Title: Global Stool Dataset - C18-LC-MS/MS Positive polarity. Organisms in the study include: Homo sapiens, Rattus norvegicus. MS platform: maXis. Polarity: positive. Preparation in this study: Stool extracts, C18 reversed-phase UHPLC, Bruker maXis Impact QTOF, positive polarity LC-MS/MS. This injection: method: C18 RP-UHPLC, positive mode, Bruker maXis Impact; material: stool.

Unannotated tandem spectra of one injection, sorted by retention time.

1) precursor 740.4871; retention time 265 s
	133.0900/1.000
	177.1169/0.675
	723.4512/0.225
	221.1422/0.174
	740.4830/0.155
	180.1084/0.154
	397.1853/0.132
	178.1220/0.131
	724.4638/0.120
	175.1025/0.108

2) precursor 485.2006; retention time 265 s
	150.0580/1.000
	281.1369/0.421
	319.1208/0.406
	180.1059/0.288
	151.0599/0.288
	130.0691/0.285
	152.0743/0.284
	159.0958/0.276
	243.1424/0.270
	120.0842/0.229

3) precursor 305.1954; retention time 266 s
	180.1069/1.000
	121.0914/0.136
	138.0943/0.123
	181.1101/0.122
	120.0854/0.117
	108.0834/0.080
	167.0943/0.065
	288.1340/0.052
	162.0942/0.052
	124.0804/0.049

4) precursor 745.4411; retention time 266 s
	745.4433/1.000
	180.1074/0.083
	155.0750/0.058
	227.1795/0.058
	147.0812/0.057
	305.1985/0.044
	742.3771/0.040
	390.2537/0.039
	397.1835/0.038
	418.1603/0.038

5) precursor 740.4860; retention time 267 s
	133.0900/1.000
	177.1168/0.537
	397.1826/0.488
	740.4787/0.345
	737.3120/0.247
	723.4716/0.226
	120.0861/0.221
	351.1754/0.202
	738.2533/0.202
	221.1422/0.197

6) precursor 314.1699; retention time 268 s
	126.0954/1.000
	236.1360/0.669
	196.1393/0.645
	208.1393/0.238
	253.0906/0.214
	296.1553/0.210
	194.1233/0.201
	254.0930/0.182
	277.0944/0.172
	211.0797/0.161

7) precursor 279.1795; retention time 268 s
	120.0848/1.000
	103.0576/0.259
	104.0593/0.108
	121.0862/0.095
	241.0528/0.078
	123.0945/0.077
	150.0584/0.077
	219.0671/0.075
	131.0772/0.070
	192.1037/0.069

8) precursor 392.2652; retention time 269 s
	120.0845/1.000
	199.1866/0.358
	180.1051/0.345
	279.1793/0.291
	233.1726/0.241
	159.0984/0.164
	166.0916/0.148
	234.1787/0.124
	130.0688/0.123
	351.1806/0.109

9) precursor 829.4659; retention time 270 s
	829.4678/1.000
	114.1083/0.034
	133.0892/0.034
	490.2898/0.031
	336.1577/0.030
	305.1914/0.030
	166.0895/0.029
	303.1777/0.029
	360.2224/0.027
	397.1937/0.027

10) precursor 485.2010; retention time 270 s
	150.0591/1.000
	281.1356/0.403
	319.1218/0.397
	152.0752/0.304
	263.1241/0.225
	336.1472/0.215
	159.0969/0.214
	170.0636/0.160
	130.0692/0.154
	151.0636/0.144

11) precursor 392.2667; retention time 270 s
	180.1094/1.000
	120.0852/0.991
	351.1812/0.689
	133.0907/0.674
	199.1857/0.325
	390.2416/0.302
	181.1083/0.297
	166.0901/0.253
	190.0935/0.252
	146.1000/0.251

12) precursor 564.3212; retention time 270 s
	272.1313/1.000
	564.3168/0.898
	180.1062/0.818
	254.1188/0.669
	182.0955/0.578
	242.1196/0.564
	120.0850/0.398
	236.1060/0.382
	387.1743/0.332
	166.0903/0.324

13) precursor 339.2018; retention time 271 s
	164.0756/1.000
	136.0798/0.534
	182.0863/0.191
	165.0776/0.107
	137.0831/0.047

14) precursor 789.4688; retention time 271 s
	789.4703/1.000
	155.0750/0.111
	180.1070/0.081
	182.0883/0.048
	397.1867/0.046
	343.1801/0.042
	786.4539/0.039
	393.2134/0.036
	173.0839/0.034
	786.3942/0.034

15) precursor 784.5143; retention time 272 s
	133.0897/1.000
	177.1168/0.733
	180.1078/0.694
	155.0761/0.447
	305.1976/0.394
	784.5103/0.366
	397.1888/0.345
	182.0857/0.276
	173.0859/0.264
	293.1852/0.257

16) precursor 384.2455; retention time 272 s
	180.1082/1.000
	175.1279/0.860
	368.2047/0.815
	205.0553/0.503
	144.0837/0.495
	164.0761/0.377
	260.1320/0.348
	126.0927/0.340
	382.2562/0.322
	137.0647/0.320

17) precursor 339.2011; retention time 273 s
	164.0751/1.000
	136.0796/0.423
	182.0858/0.163
	165.0787/0.110
	137.0826/0.066
	126.0940/0.049
	183.0908/0.043

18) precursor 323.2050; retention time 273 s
	180.1071/1.000
	182.1221/0.595
	108.0840/0.433
	122.0997/0.342
	168.1066/0.323
	124.0790/0.314
	245.1707/0.192
	166.0899/0.153
	156.1068/0.147
	263.1811/0.119

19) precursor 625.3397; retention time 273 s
	305.1944/1.000
	180.1070/0.939
	622.0501/0.750
	344.1819/0.639
	343.1747/0.536
	164.0734/0.419
	625.3403/0.398
	623.0521/0.379
	609.3494/0.336
	623.3167/0.318

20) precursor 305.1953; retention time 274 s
	180.1073/1.000
	138.0951/0.222
	124.0789/0.219
	245.1717/0.164
	181.1104/0.145
	166.0910/0.134
	108.0839/0.132
	121.0924/0.105
	162.0954/0.104
	120.0840/0.098

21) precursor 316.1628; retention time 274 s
	137.0634/1.000
	121.0686/0.603
	103.0580/0.146
	126.0951/0.111
	159.0959/0.108
	138.0660/0.104
	122.0711/0.100
	250.0975/0.095
	144.0877/0.095
	232.0872/0.092

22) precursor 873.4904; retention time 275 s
	873.4932/1.000
	180.1067/0.069
	305.1929/0.066
	133.0891/0.036
	181.1084/0.034
	549.2163/0.034
	164.0772/0.032
	114.1104/0.032
	133.0521/0.032
	661.2606/0.031

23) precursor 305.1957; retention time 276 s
	180.1077/1.000
	138.0953/0.186
	124.0801/0.185
	245.1717/0.184
	166.0910/0.149
	108.0846/0.144
	181.1106/0.139
	120.0844/0.127
	121.0922/0.123
	162.0960/0.090

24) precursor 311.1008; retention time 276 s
	223.0812/1.000
	251.0774/0.652
	224.0853/0.237
	233.0664/0.209
	237.0958/0.172
	249.0971/0.165
	147.0484/0.158
	219.0869/0.151
	247.0842/0.149
	252.0796/0.121

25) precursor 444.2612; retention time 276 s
	301.1637/1.000
	444.2634/0.257
	152.0745/0.238
	302.1664/0.206
	229.1393/0.151
	283.1519/0.148
	168.1063/0.137
	317.1581/0.122
	134.0643/0.111
	150.0592/0.111

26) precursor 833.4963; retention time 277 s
	833.4963/1.000
	180.1079/0.143
	155.0748/0.109
	444.2632/0.080
	305.1972/0.076
	293.1924/0.064
	173.0860/0.057
	831.3988/0.057
	830.4533/0.054
	831.4614/0.047

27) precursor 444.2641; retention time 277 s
	301.1642/1.000
	152.0749/0.255
	302.1669/0.217
	444.2645/0.185
	229.1402/0.151
	283.1522/0.133
	227.1255/0.131
	168.1070/0.125
	154.0915/0.102
	134.0633/0.097

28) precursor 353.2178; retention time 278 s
	196.1032/1.000
	136.0802/0.123
	197.1034/0.097
	137.0812/0.077
	351.2325/0.076
	311.1506/0.071
	251.0748/0.062
	157.1069/0.060
	137.0625/0.057
	132.0842/0.055

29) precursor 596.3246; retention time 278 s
	180.1068/1.000
	263.1467/0.946
	120.0828/0.383
	292.1055/0.347
	305.1954/0.343
	345.1909/0.323
	275.1791/0.301
	157.1041/0.293
	159.0958/0.260
	306.1905/0.260

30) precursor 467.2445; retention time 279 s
	150.0594/1.000
	281.1366/0.519
	301.1641/0.410
	152.0749/0.239
	130.0699/0.227
	159.0960/0.165
	263.1273/0.163
	318.1884/0.158
	144.0843/0.153
	249.1079/0.113

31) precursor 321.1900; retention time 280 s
	180.1072/1.000
	108.0848/0.765
	168.1071/0.396
	138.0953/0.215
	166.0912/0.187
	245.1720/0.171
	124.0801/0.109
	156.1060/0.098
	162.0952/0.091
	120.0849/0.072

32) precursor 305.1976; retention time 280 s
	180.1085/1.000
	138.0963/0.216
	124.0802/0.198
	108.0851/0.183
	245.1732/0.169
	166.0912/0.148
	120.0851/0.138
	181.1114/0.119
	121.0929/0.115
	162.0970/0.104

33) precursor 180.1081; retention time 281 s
	136.0794/1.000
	120.0856/0.121
	108.0455/0.118
	93.0585/0.083
	108.0874/0.076
	121.0931/0.073
	93.0752/0.069
	138.0957/0.064
	106.0679/0.062
	122.0630/0.059

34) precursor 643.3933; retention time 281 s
	305.1963/1.000
	180.1078/0.685
	166.0918/0.282
	306.1995/0.245
	245.1726/0.176
	181.1103/0.089
	168.1067/0.082
	138.0963/0.069

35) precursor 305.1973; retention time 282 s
	180.1081/1.000
	108.0848/0.225
	138.0959/0.212
	245.1730/0.180
	124.0803/0.174
	166.0914/0.171
	120.0849/0.146
	181.1108/0.133
	121.0926/0.112
	162.0966/0.089

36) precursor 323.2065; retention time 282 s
	180.1077/1.000
	108.0850/0.812
	168.1074/0.477
	245.1720/0.221
	166.0916/0.190
	138.0949/0.180
	156.1067/0.143
	124.0801/0.108
	120.0844/0.102
	181.1092/0.096

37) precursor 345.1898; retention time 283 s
	327.1756/1.000
	267.1124/0.808
	184.0492/0.607
	137.0624/0.492
	327.1167/0.410
	309.0901/0.400
	163.1196/0.391
	151.0800/0.374
	147.0471/0.372
	225.0975/0.372

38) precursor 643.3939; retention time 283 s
	305.1957/1.000
	180.1073/0.638
	166.0910/0.233
	306.1985/0.191
	245.1726/0.160
	168.1077/0.113
	181.1106/0.098
	138.0954/0.075
	307.2017/0.042

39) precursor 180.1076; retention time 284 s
	136.0791/1.000
	120.0856/0.197
	180.1097/0.104
	164.0728/0.091
	121.0913/0.090
	132.0844/0.077
	122.0596/0.076
	91.0585/0.063
	106.0722/0.054
	122.1030/0.051

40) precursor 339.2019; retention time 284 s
	164.0759/1.000
	136.0803/0.478
	182.0864/0.215
	165.0784/0.102
	137.0832/0.059

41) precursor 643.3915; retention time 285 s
	305.1960/1.000
	180.1073/0.644
	166.0915/0.326
	306.1992/0.188
	245.1712/0.150
	181.1111/0.072
	138.0962/0.065
	168.1057/0.062
	167.0955/0.048

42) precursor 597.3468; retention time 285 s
	597.3491/1.000
	472.2600/0.959
	292.1054/0.823
	345.1917/0.567
	470.2823/0.431
	180.1086/0.320
	473.2652/0.268
	305.1972/0.177
	346.1941/0.157
	293.1076/0.141

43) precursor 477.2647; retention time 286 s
	180.1076/1.000
	168.1064/0.205
	137.0672/0.204
	163.0804/0.199
	219.1141/0.190
	181.1100/0.187
	305.1510/0.182
	279.1389/0.171
	233.1439/0.163
	263.1476/0.163

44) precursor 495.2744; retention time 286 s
	180.1068/1.000
	399.2299/0.725
	206.0849/0.380
	369.2242/0.373
	204.0703/0.359
	137.0635/0.348
	293.1949/0.340
	181.1092/0.338
	235.1554/0.316
	207.1262/0.315

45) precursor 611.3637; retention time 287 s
	345.1911/1.000
	611.3627/0.872
	470.2800/0.815
	486.2752/0.690
	344.1832/0.620
	343.1763/0.544
	471.2815/0.285
	609.3462/0.234
	487.2768/0.188
	180.1075/0.176

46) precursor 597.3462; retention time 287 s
	292.1050/1.000
	472.2584/0.279
	597.3486/0.255
	345.1914/0.201
	470.2839/0.196
	180.1071/0.183
	293.1085/0.161
	473.2625/0.084
	294.1017/0.084
	346.1905/0.063

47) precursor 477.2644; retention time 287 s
	475.2783/1.000
	180.1066/0.958
	368.2721/0.235
	414.2588/0.208
	182.1117/0.168
	335.1703/0.164
	395.2790/0.163
	164.0737/0.154
	166.0900/0.145
	137.0981/0.127

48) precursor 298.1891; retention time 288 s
	198.1335/1.000
	298.1884/0.767
	133.1048/0.387
	135.0836/0.337
	178.0873/0.297
	140.1107/0.268
	105.0747/0.252
	161.1369/0.240
	130.0724/0.224
	199.1389/0.211

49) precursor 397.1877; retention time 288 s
	190.0921/1.000
	351.1810/0.898
	180.1068/0.770
	395.2100/0.590
	118.0704/0.355
	352.1841/0.296
	164.0766/0.258
	397.1827/0.177
	215.1218/0.143
	181.1088/0.142

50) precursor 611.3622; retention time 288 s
	470.2790/1.000
	611.3622/0.867
	345.1908/0.780
	486.2746/0.688
	471.2808/0.338
	346.1940/0.210
	344.1821/0.195
	487.2765/0.182
	343.1743/0.141
	609.3447/0.120

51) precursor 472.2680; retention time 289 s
	347.1812/1.000
	348.1841/0.219
	472.2708/0.164
	301.1740/0.104
	180.1075/0.093
	168.0824/0.068
	288.1654/0.049
	345.1941/0.048
	182.0968/0.040

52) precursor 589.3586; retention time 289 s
	180.1069/1.000
	267.1204/0.318
	227.1833/0.304
	126.0950/0.279
	166.0907/0.271
	155.0728/0.269
	133.0889/0.264
	298.1411/0.255
	263.1429/0.252
	168.1082/0.247

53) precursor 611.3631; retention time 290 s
	345.1920/1.000
	470.2803/0.818
	611.3629/0.787
	486.2757/0.700
	471.2838/0.279
	487.2773/0.212
	346.1949/0.201
	166.0905/0.085
	180.1063/0.077
	472.2855/0.060

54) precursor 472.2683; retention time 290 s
	347.1809/1.000
	182.0970/0.627
	348.1861/0.227
	180.1062/0.207
	472.2705/0.206
	164.0856/0.205
	137.0646/0.148
	168.1075/0.139
	126.0963/0.116
	345.1874/0.109

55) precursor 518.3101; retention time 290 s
	226.1249/1.000
	180.1064/0.516
	196.1123/0.513
	518.3099/0.305
	178.1013/0.186
	214.1276/0.149
	168.1074/0.135
	182.0963/0.123
	227.1303/0.121
	208.1090/0.098

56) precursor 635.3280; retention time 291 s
	343.1747/1.000
	344.1807/0.334
	633.3599/0.177
	180.1065/0.164
	635.3286/0.158
	345.1848/0.069
	168.1061/0.057
	166.0921/0.056
	130.0891/0.049
	305.1902/0.048

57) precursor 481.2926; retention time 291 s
	464.2531/1.000
	180.1055/0.758
	237.1667/0.425
	238.1143/0.301
	326.1326/0.279
	173.1392/0.276
	159.1217/0.260
	465.2621/0.259
	137.0683/0.250
	325.2144/0.248

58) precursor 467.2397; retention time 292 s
	150.0585/1.000
	281.1349/0.605
	152.0745/0.336
	159.0936/0.273
	301.1614/0.244
	180.1049/0.240
	130.0681/0.221
	344.1792/0.177
	263.1220/0.171
	318.1869/0.171

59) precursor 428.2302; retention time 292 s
	303.1397/1.000
	243.1185/0.913
	120.0831/0.631
	368.2070/0.489
	242.1351/0.379
	233.1713/0.320
	304.1412/0.293
	350.1926/0.260
	166.0897/0.196
	244.1255/0.195

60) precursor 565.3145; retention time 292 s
	272.1577/1.000
	271.1494/0.665
	565.3170/0.512
	440.2292/0.392
	273.1606/0.203
	397.2450/0.187
	180.1058/0.186
	262.0928/0.179
	441.2296/0.116
	168.1073/0.064

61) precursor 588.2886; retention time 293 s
	284.1020/1.000
	285.1031/0.164
	247.1162/0.132
	180.1062/0.119
	184.0461/0.112
	252.1264/0.091
	286.1033/0.086
	215.1423/0.067
	199.1862/0.061
	248.1159/0.058

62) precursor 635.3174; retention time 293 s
	343.1703/1.000
	344.1761/0.721
	635.3143/0.150
	469.2658/0.143
	345.1807/0.079
	512.2471/0.071
	180.1038/0.061
	511.2411/0.058
	510.2314/0.058
	133.0874/0.057

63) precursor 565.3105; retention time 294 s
	272.1536/1.000
	180.1041/0.740
	271.1483/0.653
	442.2366/0.528
	262.0893/0.439
	565.3065/0.409
	345.1852/0.358
	440.2163/0.322
	470.2754/0.294
	397.2411/0.235

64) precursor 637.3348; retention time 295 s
	344.1802/1.000
	343.1708/0.716
	637.3328/0.434
	345.1807/0.424
	469.2629/0.300
	512.2454/0.201
	470.2662/0.090
	513.2476/0.067
	346.1823/0.049
	271.1460/0.044

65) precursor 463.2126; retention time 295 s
	338.1284/1.000
	180.1023/0.704
	264.0889/0.404
	246.0779/0.379
	126.0913/0.299
	160.0794/0.206
	320.1124/0.190
	339.1341/0.189
	188.0731/0.176
	416.2818/0.157

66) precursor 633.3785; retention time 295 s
	344.1785/1.000
	343.1696/0.338
	469.2633/0.152
	512.2460/0.110

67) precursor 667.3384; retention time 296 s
	114.1039/1.000
	180.1038/0.756
	467.2434/0.636
	466.2391/0.602
	305.1699/0.338
	394.2206/0.317
	635.3181/0.309
	468.2485/0.246
	665.3369/0.241
	544.2322/0.230

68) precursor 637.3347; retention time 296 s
	344.1791/1.000
	343.1704/0.448
	637.3330/0.348
	345.1805/0.244
	469.2628/0.161
	512.2449/0.124
	470.2661/0.051

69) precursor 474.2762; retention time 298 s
	182.0945/1.000
	136.0883/0.148
	474.2762/0.124
	183.0963/0.102
	180.1030/0.060
	170.0943/0.055

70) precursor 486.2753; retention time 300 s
	359.1992/1.000
	361.1902/0.995
	196.1115/0.365
	360.2003/0.319
	486.2770/0.300
	362.1943/0.231
	484.2851/0.186
	180.1025/0.153
	178.0963/0.112
	345.1485/0.090

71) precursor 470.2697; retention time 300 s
	345.1841/1.000
	470.2693/0.348
	166.0872/0.219
	182.0938/0.218
	346.1873/0.198
	180.1043/0.100
	285.1616/0.072
	344.1758/0.059
	126.0927/0.048
	152.0732/0.048

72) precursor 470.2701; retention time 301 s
	345.1838/1.000
	470.2687/0.387
	344.1766/0.315
	346.1864/0.221
	166.0862/0.215
	182.0943/0.166
	285.1633/0.128
	346.1348/0.118
	180.1036/0.112
	126.0918/0.061

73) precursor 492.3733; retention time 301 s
	474.3627/1.000
	475.3658/0.286
	128.0717/0.193
	476.3683/0.068
	197.1137/0.065
	196.1088/0.059
	180.1033/0.053

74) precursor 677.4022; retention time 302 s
	133.0878/1.000
	180.1019/0.874
	431.1968/0.734
	177.1117/0.550
	430.1984/0.454
	114.1037/0.423
	137.0604/0.376
	375.2132/0.344
	410.1597/0.259
	194.0841/0.253

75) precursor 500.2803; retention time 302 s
	375.1950/1.000
	500.2797/0.520
	376.1991/0.257
	357.1842/0.218
	180.1043/0.211
	374.1894/0.124
	196.0966/0.118
	377.1347/0.117
	343.1642/0.100
	206.0862/0.068

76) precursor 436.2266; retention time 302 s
	311.1410/1.000
	180.1041/0.537
	182.1181/0.241
	312.1465/0.176
	294.1382/0.168
	168.1053/0.166
	137.0604/0.149
	434.2532/0.139
	126.0948/0.136
	124.0756/0.122

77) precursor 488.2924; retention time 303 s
	196.1104/1.000
	178.0993/0.280
	488.2922/0.141
	197.1125/0.113
	110.0727/0.078
	184.1094/0.063

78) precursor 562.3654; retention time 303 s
	213.1607/1.000
	185.1648/0.983
	180.1045/0.629
	185.1310/0.384
	543.2755/0.253
	437.1700/0.245
	237.1260/0.241
	157.1348/0.235
	214.1647/0.213
	227.1758/0.204

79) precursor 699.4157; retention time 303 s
	133.0862/1.000
	177.1136/0.870
	180.1024/0.630
	303.1764/0.458
	381.2089/0.427
	293.1904/0.362
	168.1048/0.348
	697.3419/0.333
	697.3130/0.303
	697.3853/0.297

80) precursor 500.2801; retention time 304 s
	375.1941/1.000
	500.2774/0.625
	180.1028/0.593
	168.1018/0.353
	343.1695/0.260
	344.1747/0.240
	260.1265/0.234
	376.1984/0.216
	133.0655/0.202
	187.0899/0.202

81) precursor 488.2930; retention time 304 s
	196.1106/1.000
	178.0994/0.287
	488.2933/0.167
	197.1128/0.106
	180.1036/0.083
	184.1100/0.067
	110.0732/0.058

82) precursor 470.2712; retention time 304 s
	345.1855/1.000
	470.2711/0.549
	346.1883/0.215
	166.0881/0.110
	344.1765/0.067
	180.1040/0.058
	126.0929/0.054
	285.1614/0.045

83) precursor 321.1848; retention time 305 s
	150.0931/1.000
	136.0772/0.704
	168.1036/0.655
	108.0820/0.653
	178.0878/0.398
	196.0986/0.278
	126.0926/0.201
	137.0802/0.106
	233.1655/0.101
	151.0952/0.087

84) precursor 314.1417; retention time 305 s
	177.0567/1.000
	145.0303/0.931
	121.0664/0.521
	117.0347/0.253
	178.0591/0.141
	149.0615/0.122
	103.0558/0.109
	146.0331/0.071
	314.1428/0.070
	122.0692/0.055

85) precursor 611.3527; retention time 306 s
	468.2562/1.000
	344.1774/0.534
	593.3423/0.528
	469.2597/0.322
	343.1696/0.213
	594.3440/0.198
	301.1581/0.159
	345.1807/0.118
	470.2608/0.087
	611.3549/0.083

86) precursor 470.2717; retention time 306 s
	345.1859/1.000
	470.2714/0.438
	346.1881/0.208
	166.0883/0.112
	180.1035/0.076
	126.0932/0.069
	344.1776/0.066
	285.1630/0.053

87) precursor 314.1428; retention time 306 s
	177.0566/1.000
	145.0298/0.776
	121.0663/0.579
	117.0354/0.216
	149.0621/0.150
	103.0567/0.132
	178.0593/0.112
	146.0336/0.062
	212.1445/0.055
	134.0387/0.052

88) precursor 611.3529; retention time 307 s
	468.2562/1.000
	593.3419/0.603
	344.1777/0.500
	469.2596/0.367
	594.3439/0.245
	343.1707/0.236
	301.1587/0.177
	345.1809/0.141
	329.1537/0.094
	470.2638/0.074

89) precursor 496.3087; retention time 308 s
	184.0753/1.000
	475.3676/0.139
	180.1046/0.126
	166.0643/0.103
	104.1091/0.086
	478.2983/0.085
	185.0794/0.077
	476.3649/0.076
	125.0002/0.059
	266.1545/0.057

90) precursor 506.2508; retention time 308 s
	202.0663/1.000
	180.1036/0.859
	156.0616/0.184
	203.0715/0.124
	181.1079/0.121
	137.0614/0.100
	168.1044/0.066
	259.1073/0.064
	204.0626/0.059
	201.0644/0.052

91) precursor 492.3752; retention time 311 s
	474.3648/1.000
	475.3676/0.341
	128.0723/0.113
	180.1044/0.079
	476.3751/0.060
	196.1103/0.045

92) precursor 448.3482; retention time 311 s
	430.3374/1.000
	273.2241/0.365
	431.3412/0.281
	161.1347/0.181
	255.2146/0.162
	448.3475/0.156
	383.3030/0.092
	274.2284/0.091
	180.1052/0.071
	428.3202/0.060

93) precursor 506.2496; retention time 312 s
	202.0668/1.000
	180.1037/0.609
	156.0614/0.162
	168.1052/0.105
	429.2010/0.104
	203.0695/0.103
	181.1072/0.102
	108.0838/0.071
	178.0855/0.064
	210.1222/0.064

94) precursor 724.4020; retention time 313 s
	724.4028/1.000
	599.3156/0.751
	474.2298/0.347
	600.3202/0.266
	475.2332/0.089
	180.1036/0.068
	601.3278/0.065
	307.1316/0.062
	309.1473/0.035
	473.2164/0.031

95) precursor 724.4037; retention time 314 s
	724.4029/1.000
	599.3174/0.688
	474.2305/0.286
	600.3200/0.238
	475.2338/0.085
	601.3265/0.063
	180.1052/0.062
	307.1330/0.061
	303.1722/0.036
	345.1862/0.030

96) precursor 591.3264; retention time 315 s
	591.3281/1.000
	466.2408/0.786
	298.1714/0.707
	180.1047/0.364
	297.1639/0.355
	343.1713/0.329
	467.2457/0.277
	272.1563/0.260
	299.1736/0.230
	271.1452/0.151

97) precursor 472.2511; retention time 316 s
	180.1050/1.000
	303.1744/0.191
	347.1657/0.186
	181.1080/0.126
	168.0676/0.072
	348.1673/0.043

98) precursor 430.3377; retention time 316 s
	430.3375/1.000
	180.1048/0.314
	128.0735/0.199
	414.2601/0.185
	428.3143/0.168
	412.3181/0.145
	273.2224/0.140
	166.0880/0.136
	159.0938/0.134
	186.0891/0.122

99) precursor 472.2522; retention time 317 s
	180.1047/1.000
	303.1746/0.205
	347.1652/0.154
	181.1074/0.146
	168.0681/0.071
	168.1034/0.056
	124.0777/0.049

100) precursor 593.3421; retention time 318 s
	344.1796/1.000
	343.1714/0.410
	593.3453/0.395
	345.1830/0.201
	468.2576/0.165
	469.2630/0.150
	470.2712/0.118
